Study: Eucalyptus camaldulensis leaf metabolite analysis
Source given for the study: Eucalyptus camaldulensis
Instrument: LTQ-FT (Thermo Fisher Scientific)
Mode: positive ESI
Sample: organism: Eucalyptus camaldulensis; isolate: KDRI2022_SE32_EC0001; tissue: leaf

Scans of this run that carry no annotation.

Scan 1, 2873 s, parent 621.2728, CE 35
<mz_array>487.290 529.242 533.318 561.348 562.296 589.275 593.348 594.407</mz_array>
<intensity_array>2 2 5 100 7 9 27 2</intensity_array>

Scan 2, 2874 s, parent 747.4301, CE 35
<mz_array>251.267 469.253 470.318 519.300 520.286 585.323</mz_array>
<intensity_array>1 100 1 65 2 2</intensity_array>

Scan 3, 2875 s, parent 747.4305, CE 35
<mz_array>251.151 307.293 469.242 470.384 519.310 520.456 585.451</mz_array>
<intensity_array>1 1 100 1 65 1 2</intensity_array>

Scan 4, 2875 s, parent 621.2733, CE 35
<mz_array>487.323 529.218 533.337 561.271 562.358 589.306 593.290 594.420</mz_array>
<intensity_array>2 3 5 100 9 9 28 3</intensity_array>

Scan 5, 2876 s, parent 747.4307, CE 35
<mz_array>251.197 307.230 469.217 470.356 519.320 585.365</mz_array>
<intensity_array>1 1 100 1 67 2</intensity_array>

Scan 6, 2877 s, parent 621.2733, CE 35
<mz_array>487.246 529.236 533.319 561.325 562.337 589.251 593.338 594.308</mz_array>
<intensity_array>2 2 5 100 7 9 27 2</intensity_array>

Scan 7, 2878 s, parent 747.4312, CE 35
<mz_array>251.224 307.126 469.247 470.247 519.307 520.464 585.473</mz_array>
<intensity_array>1 1 100 1 63 1 2</intensity_array>

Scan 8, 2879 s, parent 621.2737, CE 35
<mz_array>487.295 529.211 533.322 561.310 562.256 589.259 593.325 594.427</mz_array>
<intensity_array>2 2 5 100 9 9 28 3</intensity_array>

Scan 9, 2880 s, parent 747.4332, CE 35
<mz_array>251.081 469.223 470.284 519.325 520.324 585.352</mz_array>
<intensity_array>1 100 1 60 1 2</intensity_array>

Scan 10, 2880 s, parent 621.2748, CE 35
<mz_array>487.293 529.220 533.337 561.310 562.249 589.292 593.333 594.391</mz_array>
<intensity_array>2 2 5 100 7 10 29 2</intensity_array>

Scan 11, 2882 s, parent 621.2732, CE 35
<mz_array>487.292 529.204 533.308 561.325 562.328 589.276 593.335 594.340</mz_array>
<intensity_array>2 2 4 100 6 9 27 2</intensity_array>

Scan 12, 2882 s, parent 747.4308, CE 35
<mz_array>251.135 307.179 469.227 470.267 519.331 585.400</mz_array>
<intensity_array>2 1 100 1 60 1</intensity_array>

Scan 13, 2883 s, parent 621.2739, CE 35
<mz_array>487.249 529.224 533.315 561.320 562.337 589.256 593.331 594.444</mz_array>
<intensity_array>2 2 5 100 7 9 28 2</intensity_array>

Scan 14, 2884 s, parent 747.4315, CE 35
<mz_array>251.203 307.162 469.236 470.269 519.343 520.314 585.362</mz_array>
<intensity_array>1 1 100 1 67 1 2</intensity_array>

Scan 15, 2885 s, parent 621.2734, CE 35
<mz_array>487.299 529.211 533.317 561.314 562.275 589.243 593.311 594.385</mz_array>
<intensity_array>2 3 5 100 9 9 29 3</intensity_array>

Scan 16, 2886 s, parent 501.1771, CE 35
<mz_array>190.983 193.044 195.022 251.070 319.152</mz_array>
<intensity_array>2 14 85 100 2</intensity_array>

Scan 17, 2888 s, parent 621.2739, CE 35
<mz_array>487.258 529.224 533.298 561.315 562.275 589.265 593.314 594.390</mz_array>
<intensity_array>2 2 5 100 8 9 27 3</intensity_array>

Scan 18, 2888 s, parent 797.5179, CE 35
<mz_array>519.310 520.364 692.444 693.508</mz_array>
<intensity_array>100 1 1 1</intensity_array>

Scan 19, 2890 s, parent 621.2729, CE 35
<mz_array>487.297 529.204 533.317 561.317 562.256 589.281 593.317 594.354</mz_array>
<intensity_array>2 2 5 100 7 10 28 2</intensity_array>

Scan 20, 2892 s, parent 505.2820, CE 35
<mz_array>195.081 237.023 251.117 252.024 255.243 287.288 301.044 313.231 333.223 335.303 342.126 349.234 366.856 395.472 420.872 431.524 432.816 433.496 445.264 447.203 459.242 461.297 469.209 477.321 487.231 488.455 489.920 495.514</mz_array>
<intensity_array>4 2 7 2 2 9 2 2 3 3 3 2 2 2 3 2 2 3 3 2 3 8 100 4 64 3 3 2</intensity_array>

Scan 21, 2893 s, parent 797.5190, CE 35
<mz_array>519.342 520.399 693.441</mz_array>
<intensity_array>100 2 1</intensity_array>

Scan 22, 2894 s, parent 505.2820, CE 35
<mz_array>217.246 227.159 235.183 250.946 255.166 287.185 315.263 317.270 333.281 335.242 342.953 349.267 353.207 365.730 369.268 377.388 395.371 425.338 431.416 446.440 447.291 449.450 451.344 459.362 467.763 469.151 477.355 487.301</mz_array>
<intensity_array>2 2 1 5 2 12 3 2 2 2 2 3 2 4 5 2 2 2 2 2 6 1 2 5 2 100 2 44</intensity_array>

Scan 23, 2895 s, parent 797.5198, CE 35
<mz_array>519.319 693.543</mz_array>
<intensity_array>100 1</intensity_array>

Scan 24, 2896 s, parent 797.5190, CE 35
<mz_array>519.311 520.342 692.438 693.515</mz_array>
<intensity_array>100 1 1 2</intensity_array>

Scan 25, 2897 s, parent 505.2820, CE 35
<mz_array>182.974 195.005 219.275 251.037 287.281 353.037 365.114 366.055 385.396 391.419 403.147 417.412 419.400 432.301 433.354 435.357 447.227 449.386 451.294 459.258 461.709 469.267 470.379 477.300 486.720 487.324 488.350 491.505</mz_array>
<intensity_array>4 4 5 7 9 5 4 7 4 4 4 3 5 9 9 4 16 4 5 3 5 100 4 7 18 83 5 5</intensity_array>

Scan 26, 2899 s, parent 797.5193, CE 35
<mz_array>519.356 520.365 693.524</mz_array>
<intensity_array>100 2 2</intensity_array>

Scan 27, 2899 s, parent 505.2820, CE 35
<mz_array>182.977 193.033 195.229 197.196 210.108 226.992 251.112 253.234 279.114 287.284 297.290 353.071 368.261 369.155 376.390 431.336 432.485 433.116 445.458 447.448 459.394 461.259 469.275 470.242 473.456 487.207 487.953 491.248</mz_array>
<intensity_array>6 4 6 3 3 6 9 6 4 4 5 4 3 9 3 6 3 4 7 9 6 4 95 3 4 100 4 3</intensity_array>

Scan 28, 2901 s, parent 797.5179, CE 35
<mz_array>519.310 692.407 693.418</mz_array>
<intensity_array>100 1 1</intensity_array>

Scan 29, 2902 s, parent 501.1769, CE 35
<mz_array>191.069 193.127 195.013 251.136 319.230 483.231</mz_array>
<intensity_array>3 14 84 100 2 1</intensity_array>

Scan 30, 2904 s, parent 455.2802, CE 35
<mz_array>191.098 193.122 195.071 205.183 217.208 233.166 237.173 247.169 249.158 251.079 261.246 263.124 273.328 275.222 277.120 289.147 291.100 303.210 317.113 329.220 331.292 399.236 437.221</mz_array>
<intensity_array>1 5 100 12 1 1 1 1 3 75 3 2 5 12 1 5 1 2 2 1 2 7 5</intensity_array>

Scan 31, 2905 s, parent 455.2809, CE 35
<mz_array>149.195 191.217 193.039 195.020 205.229 217.226 233.184 247.194 249.098 251.109 261.216 263.059 273.201 275.151 289.202 291.107 303.240 317.165 329.207 331.127 399.194 437.261</mz_array>
<intensity_array>4 1 6 100 14 1 1 2 2 81 2 2 6 11 4 1 2 2 2 2 8 5</intensity_array>

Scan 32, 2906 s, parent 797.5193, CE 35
<mz_array>519.317 520.362</mz_array>
<intensity_array>100 1</intensity_array>

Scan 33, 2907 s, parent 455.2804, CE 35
<mz_array>179.200 191.080 193.099 195.039 205.238 217.248 233.225 237.147 247.195 249.109 251.126 261.288 263.175 273.272 275.124 289.147 303.228 317.165 329.248 331.169 399.289 437.236</mz_array>
<intensity_array>1 2 6 100 14 1 1 1 1 3 81 3 2 6 12 5 2 2 1 1 8 5</intensity_array>

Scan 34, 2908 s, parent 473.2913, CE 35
<mz_array>192.931 195.078 205.183 251.074 275.222 291.290 399.300 455.174</mz_array>
<intensity_array>2 34 13 56 3 4 1 100</intensity_array>

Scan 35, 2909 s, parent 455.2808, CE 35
<mz_array>149.186 191.243 193.059 195.047 205.253 233.175 237.116 247.135 249.236 251.065 261.307 263.101 273.252 275.104 277.127 289.177 291.254 303.180 317.223 329.118 331.197 399.225 437.229</mz_array>
<intensity_array>4 1 6 100 13 1 1 1 3 76 2 1 5 12 1 5 1 2 2 2 2 7 5</intensity_array>

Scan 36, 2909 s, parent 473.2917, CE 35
<mz_array>149.169 193.129 195.074 205.176 251.133 273.331 275.250 291.310 399.312 437.307 455.196</mz_array>
<intensity_array>2 2 38 13 58 4 4 4 2 1 100</intensity_array>

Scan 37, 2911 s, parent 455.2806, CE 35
<mz_array>191.243 193.063 195.009 205.211 209.015 217.214 247.234 249.174 251.040 261.184 263.149 273.243 275.121 289.137 303.142 317.127 329.179 331.183 399.197 437.269</mz_array>
<intensity_array>1 6 100 13 1 1 2 2 75 2 2 6 12 5 2 2 1 2 7 5</intensity_array>

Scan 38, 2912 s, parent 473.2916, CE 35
<mz_array>193.103 195.052 205.220 251.147 273.236 275.179 291.294 399.244 455.180</mz_array>
<intensity_array>2 36 13 67 3 4 5 2 100</intensity_array>

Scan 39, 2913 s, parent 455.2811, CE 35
<mz_array>149.156 191.181 193.010 195.050 205.151 217.189 233.176 237.168 247.206 249.159 251.072 261.239 263.203 273.259 275.181 277.196 289.173 291.186 303.210 317.077 329.196 331.266 385.313 399.224 437.277</mz_array>
<intensity_array>4 1 6 100 13 1 1 1 2 2 79 3 1 5 12 1 5 1 2 2 1 2 1 8 5</intensity_array>

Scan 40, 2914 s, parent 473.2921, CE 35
<mz_array>193.078 195.122 205.240 251.042 273.295 275.115 280.220 291.307 331.117 399.220 437.361 455.174</mz_array>
<intensity_array>2 38 12 60 3 4 1 4 1 2 1 100</intensity_array>

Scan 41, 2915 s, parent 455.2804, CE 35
<mz_array>191.208 193.145 195.035 205.203 209.156 233.060 247.222 249.214 251.145 261.252 263.167 275.131 277.107 289.119 303.120 317.168 329.265 331.205 399.287 437.207</mz_array>
<intensity_array>2 5 100 13 1 1 2 3 78 3 2 12 1 5 2 3 1 2 8 5</intensity_array>

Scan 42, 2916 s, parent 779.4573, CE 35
<mz_array>283.281 339.307 469.241 501.259 502.334 519.312 520.395 617.444 747.496 761.537</mz_array>
<intensity_array>6 1 2 100 1 99 2 3 3 1</intensity_array>

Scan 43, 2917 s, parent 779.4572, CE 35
<mz_array>283.235 469.346 501.273 502.333 519.318 520.372 617.465 747.565 761.450</mz_array>
<intensity_array>4 3 100 1 87 1 3 2 2</intensity_array>

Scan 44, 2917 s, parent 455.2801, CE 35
<mz_array>149.152 191.194 193.028 195.027 205.175 217.265 233.171 237.159 247.096 249.141 251.050 261.281 263.102 273.247 275.203 277.210 289.238 303.197 317.256 329.205 331.149 399.303 437.253</mz_array>
<intensity_array>5 1 6 100 12 1 2 1 2 3 83 2 3 5 13 2 4 2 3 1 2 8 6</intensity_array>

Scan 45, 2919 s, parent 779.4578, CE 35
<mz_array>283.201 469.319 501.255 502.297 519.311 520.364 617.509 747.437 761.452</mz_array>
<intensity_array>4 2 100 2 68 1 2 2 1</intensity_array>

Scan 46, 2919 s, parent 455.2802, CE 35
<mz_array>149.186 191.106 193.037 195.035 205.139 233.127 237.077 247.096 249.148 251.071 261.299 263.167 273.286 275.216 277.138 289.205 291.113 303.139 317.121 329.285 331.229 373.235 385.332 399.284 437.224</mz_array>
<intensity_array>4 2 6 100 13 2 1 4 3 77 2 3 5 13 2 5 1 2 3 1 2 1 1 8 6</intensity_array>

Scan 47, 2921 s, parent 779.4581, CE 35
<mz_array>283.273 469.241 501.255 502.246 519.323 520.355 617.472 747.422</mz_array>
<intensity_array>3 2 100 1 54 1 2 2</intensity_array>

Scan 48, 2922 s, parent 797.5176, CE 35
<mz_array>519.331 520.245 692.415 693.506</mz_array>
<intensity_array>100 1 2 2</intensity_array>

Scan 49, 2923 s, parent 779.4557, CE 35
<mz_array>283.185 339.283 469.242 501.259 502.375 519.343 520.380 617.402 747.518</mz_array>
<intensity_array>3 1 3 100 1 47 1 2 2</intensity_array>

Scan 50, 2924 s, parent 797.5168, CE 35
<mz_array>519.305 520.350 692.416 693.480</mz_array>
<intensity_array>100 1 3 2</intensity_array>

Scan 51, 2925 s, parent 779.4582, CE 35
<mz_array>283.235 339.284 469.261 501.254 502.374 519.290 520.365 617.479 747.445</mz_array>
<intensity_array>3 1 3 100 2 45 1 2 2</intensity_array>
